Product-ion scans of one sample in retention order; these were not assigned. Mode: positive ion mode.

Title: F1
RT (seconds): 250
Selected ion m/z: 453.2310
                 mass    relative abundance
              326.160                    20
              268.157                    14
              246.120                     9
              245.122                    44
              228.104                    12
              227.095                    61
              218.131                    17
              217.128                    82
              201.118                    11
              199.102                    26
              167.084                     9
              166.081                    36
              143.114                    17
              136.073                    11
              121.078                    12
              120.077                   100
               86.091                     8
               72.080                    22

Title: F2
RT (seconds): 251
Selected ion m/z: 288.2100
                 mass    relative abundance
              288.212                    19
              229.137                    12
              149.007                     5
              144.098                    14
              129.072                     3
               85.027                   100

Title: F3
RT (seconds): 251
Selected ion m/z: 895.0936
                 mass    relative abundance
              883.416                    19
              882.913                    19
              685.805                    17
              673.321                    16
              641.354                    32
              640.349                   100
              543.297                    18
              526.255                    21
              491.247                    27
              410.193                    41
              395.220                    17
              392.182                    61
              323.163                    44
              295.133                    21
              231.164                    14
              226.111                    17
              159.109                    14
              120.078                    18

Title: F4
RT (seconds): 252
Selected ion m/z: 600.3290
                 mass    relative abundance
              591.298                    12
              582.312                    11
              568.315                    10
              533.788                     9
              519.790                    10
              478.216                    10
              339.194                    27
              244.123                    12
              231.165                    11
              211.138                    17
              207.107                    11
              183.144                    35
              136.072                   100
              132.098                    21
              129.099                    23
              120.078                    36
              101.069                    12
               86.095                    14

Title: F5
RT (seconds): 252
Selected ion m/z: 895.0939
                 mass    relative abundance
              883.414                    20
              882.911                    20
              685.807                    28
              673.321                    21
              641.351                    36
              640.350                   100
              526.256                    24
              491.249                    31
              410.194                    47
              395.219                    26
              392.183                    80
              339.194                    18
              323.163                    48
              295.133                    20
              231.165                    17
              187.104                    18
              159.109                    18
              120.078                    25

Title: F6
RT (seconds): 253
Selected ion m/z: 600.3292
                 mass    relative abundance
              591.300                    15
              582.312                     9
              568.314                     9
              533.787                    10
              478.216                    11
              339.195                    27
              244.123                    16
              231.165                    10
              211.139                    17
              207.107                    11
              183.145                    35
              137.076                    10
              136.072                   100
              132.099                    22
              129.099                    28
              120.078                    41
              101.069                    11
               86.095                    17

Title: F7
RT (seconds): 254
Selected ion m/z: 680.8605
                 mass    relative abundance
              672.307                     4
              607.304                     4
              593.289                     4
              559.220                     5
              494.219                     5
              445.181                     4
              365.187                     4
              316.142                     5
              251.143                     7
              230.152                    16
              229.149                   100
              223.151                     4
              217.076                    17
              189.082                     9
              183.145                     5
              171.072                     5
              110.069                    10
               70.065                     5

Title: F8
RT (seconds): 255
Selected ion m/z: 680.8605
                 mass    relative abundance
              672.307                     5
              559.224                     6
              494.222                     5
              461.277                     5
              365.182                     4
              316.145                     7
              251.145                     8
              230.152                    13
              229.149                   100
              223.149                     6
              217.077                    21
              211.140                     6
              189.083                     7
              183.144                     7
              171.072                     5
              159.088                     5
              110.070                    12
               70.065                     7

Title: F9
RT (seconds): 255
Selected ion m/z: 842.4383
                 mass    relative abundance
              842.437                    60
              625.360                    44
              624.862                    58
              615.315                    23
              557.316                    33
              436.161                    64
              310.205                    23
              308.125                    20
              307.121                   100
              279.127                    99
              273.101                    25
              234.102                    29
              229.149                    88
              217.077                    41
              216.093                    22
              197.123                    44
              169.128                    43
              136.073                    43

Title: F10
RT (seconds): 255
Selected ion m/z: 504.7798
                 mass    relative abundance
              502.254                    15
              474.259                     8
              374.200                     7
              340.197                    16
              339.195                    65
              277.146                    10
              264.128                    11
              250.159                     7
              249.154                    29
              242.144                     7
              228.165                     7
              211.139                    32
              183.145                    51
              137.076                     7
              136.072                   100
              132.099                     8
              101.069                     9
               86.095                     8

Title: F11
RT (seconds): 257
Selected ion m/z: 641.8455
                 mass    relative abundance
              610.340                    25
              498.264                    12
              497.259                    44
              410.230                    12
              385.182                    14
              384.179                    59
              315.138                    24
              298.110                    19
              297.148                    32
              273.148                    13
              256.122                    13
              231.165                    18
              204.109                    13
              185.087                    14
              160.091                    12
              159.088                   100
              130.062                    31
              101.069                    15

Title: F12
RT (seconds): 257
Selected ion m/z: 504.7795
                 mass    relative abundance
              502.253                    15
              340.187                     8
              339.195                    59
              292.123                     8
              277.150                    11
              264.126                    15
              250.159                    10
              249.154                    35
              247.100                    12
              228.164                     9
              211.139                    39
              183.144                    53
              137.075                    12
              136.073                   100
              132.099                    21
              101.069                     9
               86.095                    24
               72.081                     8

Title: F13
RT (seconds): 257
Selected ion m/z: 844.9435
                 mass    relative abundance
              844.941                    25
              809.359                    41
              672.355                    30
              671.856                    39
              615.816                    35
              615.316                    56
              566.790                    27
              558.319                    26
              557.315                    85
              452.276                    31
              347.184                    37
              324.220                    31
              242.144                    51
              234.103                   100
              217.076                    95
              216.093                    82
              211.139                    54
              183.145                    41

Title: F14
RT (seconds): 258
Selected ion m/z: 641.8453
                 mass    relative abundance
              627.366                    18
              610.341                    21
              498.260                    18
              497.262                    44
              384.177                    82
              315.136                    22
              298.114                    22
              297.147                    31
              273.149                    18
              231.165                    15
              187.082                    15
              185.086                    29
              160.091                    15
              159.088                   100
              136.071                    15
              130.060                    38
              129.099                    24
              101.067                    18

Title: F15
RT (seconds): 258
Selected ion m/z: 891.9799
                 mass    relative abundance
              891.980                   100
              745.920                    11
              730.359                    17
              682.405                    11
              681.904                    24
              681.401                    30
              617.276                    11
              422.164                    13
              421.162                    62
              342.230                    34
              293.125                    13
              292.122                    80
              275.095                    12
              211.138                    13
              197.124                    14
              181.093                    27
              169.130                    13
              136.072                    45

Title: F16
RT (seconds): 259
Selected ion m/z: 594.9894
                 mass    relative abundance
              422.163                     8
              421.162                    29
              342.230                     8
              293.124                     8
              292.122                    70
              275.095                    18
              264.128                     8
              258.100                     8
              211.138                    10
              197.122                    16
              183.144                    26
              181.092                    52
              169.130                    29
              137.076                    10
              136.072                   100
              132.098                    14
               86.095                    16
               70.065                    14

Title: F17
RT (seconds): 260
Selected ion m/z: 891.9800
                 mass    relative abundance
              891.980                    89
              730.359                    20
              681.902                    26
              681.402                    34
              617.278                    14
              422.165                    15
              421.161                    68
              342.230                    42
              293.125                    16
              292.122                   100
              275.096                    18
              258.102                    15
              211.139                    18
              197.123                    20
              183.145                    16
              181.093                    40
              169.129                    22
              136.072                    62

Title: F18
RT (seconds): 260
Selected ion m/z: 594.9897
                 mass    relative abundance
              421.161                    24
              342.229                     7
              293.125                     7
              292.122                    51
              275.095                    13
              264.128                     8
              258.102                     8
              211.138                     7
              197.124                    15
              183.145                    17
              181.093                    43
              169.129                    23
              137.076                     8
              136.072                   100
              132.098                    11
              120.077                     7
               86.094                    15
               70.064                    12

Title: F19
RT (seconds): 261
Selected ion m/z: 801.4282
                 mass    relative abundance
              672.353                    16
              672.307                    13
              671.858                    16
              615.816                    17
              615.315                    23
              566.790                    14
              471.289                    23
              470.286                    73
              324.221                    26
              316.142                    12
              261.157                    12
              260.154                    79
              217.077                    20
              211.139                    37
              183.144                    30
              147.073                   100
              130.047                    32
               86.095                    11

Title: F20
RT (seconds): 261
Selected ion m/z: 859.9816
                 mass    relative abundance
              859.980                   100
              850.976                    49
              850.474                    46
              731.434                    44
              730.933                    56
              615.855                    35
              567.297                    30
              441.295                    42
              437.193                    38
              338.126                    32
              310.204                    30
              258.101                    87
              240.092                    46
              231.164                    45
              230.107                    73
              211.139                    33
              197.124                    49
              169.129                    69

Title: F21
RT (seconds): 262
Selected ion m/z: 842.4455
                 mass    relative abundance
              842.446                    54
              730.356                    12
              632.367                    21
              631.867                    30
              422.165                    11
              421.161                    64
              326.161                    11
              310.206                    16
              293.124                    17
              292.121                   100
              275.094                    19
              258.101                    22
              244.166                    12
              243.164                    85
              197.123                    20
              181.092                    54
              169.130                    21
              136.073                    74

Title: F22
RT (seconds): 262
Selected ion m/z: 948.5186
                 mass    relative abundance
              948.519                    99
              941.525                    29
              940.525                    30
              939.512                    62
              741.924                    25
              647.322                    56
              624.860                    27
              534.242                    28
              421.158                    81
              405.202                    56
              293.124                    25
              292.120                   100
              258.101                    57
              249.153                    26
              229.147                    54
              227.168                    54
              199.174                    45
              136.072                    70

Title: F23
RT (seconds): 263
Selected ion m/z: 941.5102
                 mass    relative abundance
              941.510                   100
              882.972                    15
              882.470                    15
              826.431                    17
              825.930                    18
              731.433                    16
              730.932                    20
              730.356                    19
              617.275                    13
              615.854                    12
              441.295                    22
              421.160                    52
              292.121                    65
              231.163                    13
              211.138                    12
              197.123                    12
              181.092                    23
              136.072                    38

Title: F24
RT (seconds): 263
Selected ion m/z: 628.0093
                 mass    relative abundance
              617.275                     9
              510.789                     9
              422.162                     9
              421.160                    39
              293.124                    13
              292.121                    77
              275.095                    19
              264.127                    10
              258.101                    14
              231.164                    36
              197.123                    20
              183.144                    14
              181.092                    59
              169.129                    29
              137.075                    11
              136.072                   100
               86.094                    27
               70.064                    11

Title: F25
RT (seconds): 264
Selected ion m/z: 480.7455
                 mass    relative abundance
              458.222                     8
              457.720                    13
              421.161                     7
              293.123                     6
              292.120                    22
              275.094                     7
              227.095                     6
              202.080                     5
              181.092                    31
              169.128                    16
              167.077                     5
              147.040                     8
              137.074                     9
              136.072                   100
              119.046                    11
               91.052                     7
               86.094                     6
               70.064                     7

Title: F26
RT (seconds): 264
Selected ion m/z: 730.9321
                 mass    relative abundance
              730.933                    44
              672.895                    16
              672.395                    21
              616.858                    12
              616.354                    29
              615.854                    34
              559.816                    23
              559.313                    30
              511.289                    18
              510.788                    26
              367.224                    11
              310.204                    18
              231.164                    24
              211.138                    15
              197.123                    74
              183.144                    14
              170.131                    12
              169.129                   100

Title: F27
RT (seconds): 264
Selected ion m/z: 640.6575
                 mass    relative abundance
              595.306                     4
              526.245                     3
              484.231                     3
              421.160                     4
              292.122                    18
              275.095                     7
              264.128                     3
              258.099                     3
              258.072                     4
              202.082                     4
              197.124                     4
              182.094                     5
              181.092                    31
              169.129                     9
              147.040                    10
              137.076                    10
              136.072                   100
              119.045                     6

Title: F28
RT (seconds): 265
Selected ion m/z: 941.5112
                 mass    relative abundance
              941.511                   100
              882.973                    15
              882.471                    15
              826.433                    18
              825.931                    20
              731.434                    17
              730.933                    22
              730.357                    20
              617.276                    14
              615.854                    14
              441.295                    24
              421.161                    56
              292.121                    72
              231.164                    15
              211.138                    13
              197.123                    13
              181.092                    26
              136.072                    43

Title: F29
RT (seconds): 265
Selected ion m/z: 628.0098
                 mass    relative abundance
              510.790                     9
              421.160                    39
              293.124                    13
              292.121                    73
              275.095                    17
              264.127                     9
              258.102                    13
              231.164                    31
              211.138                    10
              197.123                    20
              183.144                    16
              181.092                    55
              169.129                    28
              137.075                    10
              136.072                   100
              118.083                     9
               86.095                    29
               70.064                    11

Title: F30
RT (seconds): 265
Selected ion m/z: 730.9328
                 mass    relative abundance
              730.932                    33
              672.897                    17
              672.393                    17
              616.356                    27
              615.853                    28
              559.816                    21
              559.313                    27
              511.289                    16
              510.791                    20
              441.295                    11
              367.225                    11
              310.204                    16
              231.164                    20
              211.138                    16
              197.123                    73
              183.145                    13
              170.131                    10
              169.129                   100

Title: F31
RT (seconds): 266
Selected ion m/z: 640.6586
                 mass    relative abundance
              595.806                     4
              421.163                     5
              292.121                    27
              275.096                     7
              264.127                     5
              258.071                     4
              231.162                     4
              230.107                     5
              202.081                     5
              197.124                     6
              182.094                     5
              181.091                    35
              169.130                    11
              147.041                    11
              137.075                     9
              136.072                   100
              119.046                     6
               86.094                     5

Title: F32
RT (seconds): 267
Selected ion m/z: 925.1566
                 mass    relative abundance
              925.156                    55
              881.792                    31
              881.458                    30
              881.126                    21
              848.772                    29
              848.437                    41
              848.102                    22
              743.727                    22
              374.198                    24
              359.219                    20
              315.137                    54
              298.111                    26
              261.116                    21
              233.121                    19
              231.164                    37
              211.138                    42
              159.087                   100
              130.061                    27

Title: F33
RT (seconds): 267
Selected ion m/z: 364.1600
                 mass    relative abundance
              349.139                     5
              341.142                     5
              340.132                     4
              335.144                     4
              327.139                     3
              326.137                    44
              319.088                     3
              317.131                     7
              285.118                     6
              275.121                     4
              262.117                     5
              228.099                     3
              222.096                     7
              221.091                     5
              171.074                     3
              121.081                    11
              120.078                   100
              103.052                    18

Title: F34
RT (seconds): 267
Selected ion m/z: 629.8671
                 mass    relative abundance
              593.287                    17
              565.293                    15
              421.161                    26
              343.153                    11
              342.231                    19
              292.122                    58
              275.098                    15
              258.102                    12
              231.164                    31
              211.139                    27
              197.124                    20
              183.145                    40
              181.093                    49
              169.130                    20
              136.073                   100
              110.068                    12
               86.095                    27
               70.065                    20

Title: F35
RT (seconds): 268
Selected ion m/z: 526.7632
                 mass    relative abundance
              471.212                    11
              374.161                     8
              326.162                    11
              318.173                    11
              316.157                    11
              247.137                    26
              245.122                    37
              227.097                    50
              219.144                    42
              217.128                    46
              199.103                    26
              169.093                    19
              166.082                    30
              141.099                     9
              121.081                    11
              120.078                   100
               72.080                     8
               70.064                    10

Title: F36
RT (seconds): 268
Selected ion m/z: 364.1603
                 mass    relative abundance
              349.139                     7
              341.141                     4
              327.140                     3
              326.136                    46
              317.128                     4
              285.122                     6
              284.126                     3
              275.120                     4
              262.118                     9
              235.086                     3
              230.093                     3
              222.094                     6
              221.090                     5
              213.090                     3
              171.074                     3
              121.081                     8
              120.078                   100
              103.052                    20

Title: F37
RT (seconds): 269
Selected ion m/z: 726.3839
                 mass    relative abundance
              584.311                    22
              583.310                    56
              492.306                    17
              476.213                    19
              475.211                    59
              455.256                    35
              395.256                    39
              342.174                    29
              326.163                    44
              296.189                    70
              295.182                    15
              249.121                    27
              228.100                    14
              227.097                   100
              199.103                    45
              197.123                    68
              169.129                    33
              150.054                    22

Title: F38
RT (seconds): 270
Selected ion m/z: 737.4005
                 mass    relative abundance
              672.303                    12
              615.816                    17
              615.316                    21
              566.789                    12
              559.221                    10
              510.248                    11
              461.723                    12
              343.234                    22
              342.231                   100
              316.142                    13
              251.144                    12
              245.180                    20
              217.077                    40
              211.139                    58
              189.082                    15
              183.145                    69
              110.068                    13
               70.064                    11

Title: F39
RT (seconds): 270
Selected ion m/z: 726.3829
                 mass    relative abundance
              584.315                    28
              583.309                    55
              492.308                    16
              476.215                    17
              475.210                    49
              455.253                    32
              395.254                    26
              342.174                    28
              326.162                    44
              296.190                    67
              295.183                    22
              249.121                    23
              228.099                    19
              227.097                   100
              199.102                    33
              197.124                    71
              169.129                    43
              150.052                    17

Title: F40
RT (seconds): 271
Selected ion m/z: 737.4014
                 mass    relative abundance
              615.814                    13
              615.315                    17
              559.220                    10
              494.228                     9
              461.725                    12
              365.184                    11
              343.232                    19
              342.230                   100
              316.143                    14
              251.144                    12
              245.180                    20
              217.076                    45
              212.141                     9
              211.139                    63
              189.083                    19
              183.144                    72
              110.069                    14
               70.064                    17

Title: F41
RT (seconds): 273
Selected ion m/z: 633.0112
                 mass    relative abundance
              436.160                    20
              310.205                    11
              308.127                    12
              307.122                    53
              280.131                    15
              279.127                   100
              247.102                    13
              231.165                    30
              211.139                    10
              202.082                    13
              197.123                    21
              183.145                    11
              169.129                    27
              136.072                    58
              118.084                    10
              116.068                    12
               86.095                    20
               70.063                    11

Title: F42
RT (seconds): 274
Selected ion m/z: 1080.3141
                 mass    relative abundance
              928.503                    51
              830.440                    43
              829.937                    75
              829.437                    78
              773.398                    67
              772.896                    71
              700.364                    37
              699.863                    83
              699.363                   100
              643.847                    44
              635.335                    43
              420.178                    37
              315.137                    50
              292.122                    59
              261.117                    39
              231.165                    52
              159.087                    56
              136.072                    42

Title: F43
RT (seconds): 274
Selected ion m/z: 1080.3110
                 mass    relative abundance
              928.500                    44
              829.937                    69
              829.434                    74
              773.899                    35
              773.396                    68
              772.893                    69
              700.364                    35
              699.864                    73
              699.362                   100
              635.335                    43
              420.178                    37
              315.137                    43
              292.121                    68
              261.116                    53
              233.122                    47
              231.164                    50
              159.088                    65
              136.072                    42

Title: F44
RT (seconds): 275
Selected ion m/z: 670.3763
                 mass    relative abundance
              654.355                    20
              648.326                    19
              647.321                    46
              421.163                    42
              342.229                    32
              292.122                    89
              258.103                    29
              227.170                    66
              211.138                    43
              199.175                    87
              197.122                    30
              183.144                    51
              181.093                    36
              169.130                    40
              136.072                   100
              132.098                    32
               86.095                    46
               70.064                    24

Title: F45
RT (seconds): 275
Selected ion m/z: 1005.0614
                 mass    relative abundance
             1005.061                   100
              995.575                    16
              681.400                    16
              648.325                    24
              647.325                    69
              619.329                    17
              534.242                    20
              518.284                    28
              421.161                    41
              407.255                    14
              390.227                    22
              342.230                    44
              292.122                    51
              258.102                    19
              227.169                    46
              211.140                    14
              199.175                    23
              136.072                    36

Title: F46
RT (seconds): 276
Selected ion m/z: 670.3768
                 mass    relative abundance
              648.327                    20
              647.323                    43
              421.161                    50
              342.233                    24
              292.121                    62
              258.102                    19
              249.155                    24
              227.170                    66
              211.139                    38
              199.176                    96
              197.125                    26
              183.144                    53
              181.092                    31
              169.129                    33
              137.075                    20
              136.072                   100
               86.095                    44
               70.064                    25

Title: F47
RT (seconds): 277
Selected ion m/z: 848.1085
                 mass    relative abundance
              638.336                    27
              601.320                    57
              584.314                    34
              583.308                   100
              475.210                    47
              455.255                    62
              453.235                    65
              342.172                    43
              340.154                    52
              326.164                    52
              296.189                    28
              245.123                    27
              227.098                    72
              199.104                    27
              197.123                    40
              169.127                    27
              147.072                    53
              120.078                    29

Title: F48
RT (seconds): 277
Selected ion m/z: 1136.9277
                 mass    relative abundance
             1033.586                     5
             1032.581                     8
              933.512                     4
              888.446                     6
              887.944                     6
              700.384                     8
              638.333                     7
              603.325                     6
              602.322                    33
              601.319                   100
              504.270                     7
              455.253                    13
              427.260                     4
              342.172                     9
              296.190                     4
              260.154                     8
              245.121                     4
              147.072                     8

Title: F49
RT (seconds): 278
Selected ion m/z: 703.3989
                 mass    relative abundance
              648.326                    20
              647.323                    49
              534.242                    21
              518.285                    22
              421.162                    48
              405.206                    17
              390.230                    28
              292.122                    75
              258.103                    30
              231.165                    84
              227.170                    92
              211.137                    21
              199.176                    77
              183.145                    23
              181.093                    31
              169.130                    26
              136.072                   100
               86.095                    68

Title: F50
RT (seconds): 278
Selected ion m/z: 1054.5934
                 mass    relative abundance
             1054.595                   100
              956.523                    13
              939.516                    12
              939.015                    12
              843.440                    10
              648.328                    18
              647.324                    52
              619.330                    10
              534.243                    13
              518.284                    18
              441.296                    27
              421.162                    26
              390.229                    13
              292.122                    29
              258.102                    11
              227.170                    26
              199.176                    13
              136.072                    17

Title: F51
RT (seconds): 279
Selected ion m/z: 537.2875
                 mass    relative abundance
              518.284                     6
              514.264                    12
              457.717                    10
              421.161                     7
              292.122                    21
              258.101                     9
              249.153                     8
              241.077                     6
              227.170                    22
              199.175                    32
              197.126                     7
              181.093                    25
              169.129                    16
              137.076                    14
              136.072                   100
              102.052                     6
               86.095                    26
               84.044                     6

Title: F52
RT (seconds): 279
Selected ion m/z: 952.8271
                 mass    relative abundance
              933.517                    22
              809.403                    23
              768.384                    37
              767.388                    77
              750.363                    22
              638.339                    28
              584.310                    42
              583.309                    94
              476.215                    24
              475.209                   100
              455.257                    24
              453.232                    36
              342.171                    30
              340.154                    22
              326.163                    52
              243.167                    21
              227.099                    47
              136.072                    27

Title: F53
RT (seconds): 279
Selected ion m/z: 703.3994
                 mass    relative abundance
              648.328                    18
              647.324                    41
              534.241                    17
              518.285                    18
              421.162                    50
              390.230                    24
              292.122                    77
              258.102                    32
              231.165                    74
              227.170                    81
              211.139                    19
              199.176                    82
              197.123                    20
              183.145                    27
              181.093                    38
              169.129                    27
              136.072                   100
               86.095                    75

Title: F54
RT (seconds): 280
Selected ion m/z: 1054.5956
                 mass    relative abundance
             1054.595                   100
              956.524                    14
              939.515                    13
              939.014                    14
              843.442                    12
              648.328                    22
              647.324                    64
              619.330                    13
              534.243                    17
              518.285                    23
              441.297                    27
              421.162                    35
              390.230                    17
              292.122                    37
              258.102                    15
              227.170                    33
              199.176                    18
              136.072                    23

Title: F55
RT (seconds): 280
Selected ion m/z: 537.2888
                 mass    relative abundance
              514.763                     7
              514.257                    11
              507.253                     6
              292.121                    11
              249.156                    10
              241.075                     6
              227.169                    22
              199.176                    34
              197.125                     8
              181.092                    21
              169.130                    14
              147.041                     8
              137.072                     9
              136.072                   100
              119.045                     7
              102.053                     6
               86.095                    30
               84.043                     8

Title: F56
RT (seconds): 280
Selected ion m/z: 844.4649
                 mass    relative abundance
              844.460                    13
              674.357                    11
              583.306                     7
              552.362                    11
              431.203                    10
              343.233                    20
              342.231                    91
              316.178                     9
              245.179                    11
              216.139                     7
              215.133                    39
              211.139                    35
              197.120                     7
              188.144                    12
              187.139                   100
              183.145                    31
              110.070                     7
               86.094                     9

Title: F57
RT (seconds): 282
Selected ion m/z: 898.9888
                 mass    relative abundance
              898.989                    54
              730.357                    17
              688.915                    15
              688.413                    23
              421.162                    57
              356.244                    41
              310.204                    17
              293.126                    21
              292.122                   100
              275.094                    18
              258.104                    15
              217.130                    16
              211.136                    15
              197.124                    28
              183.146                    17
              181.093                    38
              169.129                    36
              136.071                    73

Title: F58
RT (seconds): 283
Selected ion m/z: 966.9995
                 mass    relative abundance
              888.447                    26
              887.943                    26
              638.336                    49
              584.314                    37
              583.311                   100
              476.216                    25
              475.210                    96
              455.254                    38
              342.173                    29
              326.163                    53
              296.190                    27
              263.133                    28
              249.121                    33
              235.139                    38
              227.097                    69
              217.129                    27
              199.103                    27
              197.123                    25

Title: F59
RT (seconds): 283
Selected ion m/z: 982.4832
                 mass    relative abundance
              583.311                     5
              575.265                     5
              526.256                     8
              475.211                     7
              429.207                    21
              428.204                   100
              395.220                     7
              340.153                     8
              331.153                    20
              323.163                    12
              263.132                     9
              245.122                     9
              235.138                    16
              227.097                     6
              226.112                     7
              217.128                    13
              136.072                    14
              120.078                    11

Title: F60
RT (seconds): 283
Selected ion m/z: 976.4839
                 mass    relative abundance
              910.954                    23
              910.701                    24
              756.883                    28
              710.019                    40
              709.685                    35
              700.845                    30
              700.343                    32
              475.211                    41
              428.203                    27
              360.184                    24
              340.154                    52
              263.132                    59
              245.123                    56
              235.139                   100
              227.098                    22
              226.113                    23
              217.129                    77
              136.072                    67

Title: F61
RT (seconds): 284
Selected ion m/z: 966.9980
                 mass    relative abundance
              887.945                    21
              638.335                    39
              584.312                    30
              583.310                   100
              537.289                    22
              475.211                    86
              455.255                    37
              342.173                    30
              326.163                    40
              296.189                    22
              263.132                    24
              249.121                    25
              245.122                    23
              235.138                    31
              227.097                    67
              217.128                    25
              199.103                    23
              197.124                    22

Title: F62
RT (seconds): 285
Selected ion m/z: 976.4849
                 mass    relative abundance
              910.950                    32
              757.385                    26
              756.883                    26
              710.353                    28
              710.018                    43
              709.685                    37
              700.341                    28
              475.211                    45
              453.234                    25
              428.205                    25
              360.183                    29
              340.153                    56
              263.132                    58
              245.123                    54
              235.139                   100
              226.113                    25
              217.129                    90
              136.072                    84

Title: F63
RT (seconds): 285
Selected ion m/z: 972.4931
                 mass    relative abundance
              757.384                    23
              756.884                    29
              710.020                    30
              709.682                    26
              700.342                    36
              638.335                    30
              583.310                    29
              475.210                    59
              453.233                    27
              360.184                    23
              340.154                    56
              326.164                    25
              263.132                    47
              245.122                    54
              235.138                   100
              227.097                    35
              217.129                    71
              136.073                    73

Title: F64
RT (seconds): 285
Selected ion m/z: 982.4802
                 mass    relative abundance
              673.320                     8
              526.255                    10
              475.212                     9
              442.218                    23
              429.206                    26
              428.203                   100
              395.221                     8
              367.224                     7
              340.154                     9
              331.154                    26
              323.163                    14
              263.133                    11
              245.122                    18
              235.138                    20
              226.112                    12
              217.129                    20
              136.071                    14
              120.078                    13

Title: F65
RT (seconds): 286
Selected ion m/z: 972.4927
                 mass    relative abundance
              756.884                    24
              710.355                    24
              710.015                    24
              700.340                    26
              638.340                    31
              583.305                    32
              475.211                    70
              453.234                    28
              360.185                    24
              340.156                    44
              263.133                    77
              245.124                    43
              235.138                   100
              227.097                    48
              226.113                    28
              217.129                    81
              197.124                    32
              136.072                    75

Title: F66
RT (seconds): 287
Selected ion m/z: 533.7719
                 mass    relative abundance
              471.215                     8
              466.246                     9
              465.240                    33
              447.231                    12
              374.161                    10
              326.164                    15
              279.164                     8
              247.137                    19
              245.121                    29
              227.098                    48
              219.143                    37
              217.129                    38
              199.103                    15
              181.100                    13
              180.098                    65
              169.092                    11
              121.080                    10
              120.078                   100

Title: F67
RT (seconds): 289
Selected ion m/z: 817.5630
                 mass    relative abundance
              374.268                    14
              373.265                    59
              356.255                    27
              355.255                   100
              340.154                     9
              337.245                    11
              300.186                    11
              227.098                     8
              226.112                     8
              217.127                     8
              201.121                    10
              197.127                     8
              183.147                     6
              173.126                     8
              136.073                    15
              129.099                     6
              104.051                     7
               70.064                    10

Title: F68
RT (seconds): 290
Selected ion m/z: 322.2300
                 mass    relative abundance
              322.231                   100
              291.210                    12
              290.206                    41
              262.207                    12
              179.125                     4
              136.070                     6
              122.059                     8

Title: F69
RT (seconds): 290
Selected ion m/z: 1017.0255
                 mass    relative abundance
              638.338                    32
              584.309                    28
              583.309                   100
              537.291                    19
              475.211                    83
              455.254                    38
              409.233                    23
              342.173                    32
              326.162                    59
              308.186                    19
              300.185                    59
              296.191                    28
              249.122                    18
              227.097                    67
              201.118                    45
              199.103                    20
              197.124                    25
              136.073                    29

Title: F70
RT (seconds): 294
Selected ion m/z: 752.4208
                 mass    relative abundance
              421.160                    14
              405.205                    19
              375.237                    17
              374.234                    54
              292.123                    28
              262.155                    14
              261.153                   100
              258.100                    19
              249.155                    15
              233.160                    75
              231.165                    47
              211.138                    20
              183.145                    14
              169.130                    18
              136.072                    17
              120.077                    28
               86.095                    39
               70.064                    14

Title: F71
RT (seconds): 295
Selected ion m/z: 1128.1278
                 mass    relative abundance
             1128.127                   100
             1012.544                    16
              795.395                    22
              794.390                    57
              665.349                    25
              537.293                    18
              509.302                    15
              441.298                    48
              421.163                    23
              405.205                    18
              375.239                    15
              374.235                    74
              292.123                    25
              262.158                    14
              261.154                    82
              258.103                    16
              233.159                    36
              211.140                    16

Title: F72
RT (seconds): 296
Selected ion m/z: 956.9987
                 mass    relative abundance
              933.518                    30
              638.336                    42
              609.325                    24
              584.313                    35
              583.310                   100
              475.211                    94
              455.253                    36
              453.234                    30
              365.209                    31
              342.173                    27
              340.154                    75
              326.163                    49
              249.121                    32
              245.122                    24
              227.097                    78
              226.113                    30
              217.128                    27
              199.102                    25

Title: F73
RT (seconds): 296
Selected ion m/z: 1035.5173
                 mass    relative abundance
              942.805                    14
              673.321                    21
              641.352                    39
              640.351                   100
              543.299                    20
              526.259                    26
              509.261                    13
              491.250                    38
              428.205                    15
              410.195                    41
              395.220                    25
              392.184                    66
              323.164                    53
              296.154                    16
              278.144                    15
              226.113                    14
              212.134                    20
              120.078                    24

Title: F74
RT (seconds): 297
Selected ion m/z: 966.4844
                 mass    relative abundance
              710.020                    32
              638.334                    34
              609.324                    29
              583.308                    45
              475.210                    90
              453.235                    53
              365.211                    54
              360.182                    45
              340.152                   100
              337.216                    36
              326.163                    45
              263.132                    57
              245.122                    35
              235.138                    52
              227.097                    68
              226.113                    41
              217.128                    56
              136.073                    62

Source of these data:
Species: Mus musculus
Acquired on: impact
This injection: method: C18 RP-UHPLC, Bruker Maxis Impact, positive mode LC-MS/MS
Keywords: GNPS, Metabolomics, mus musculus
Repository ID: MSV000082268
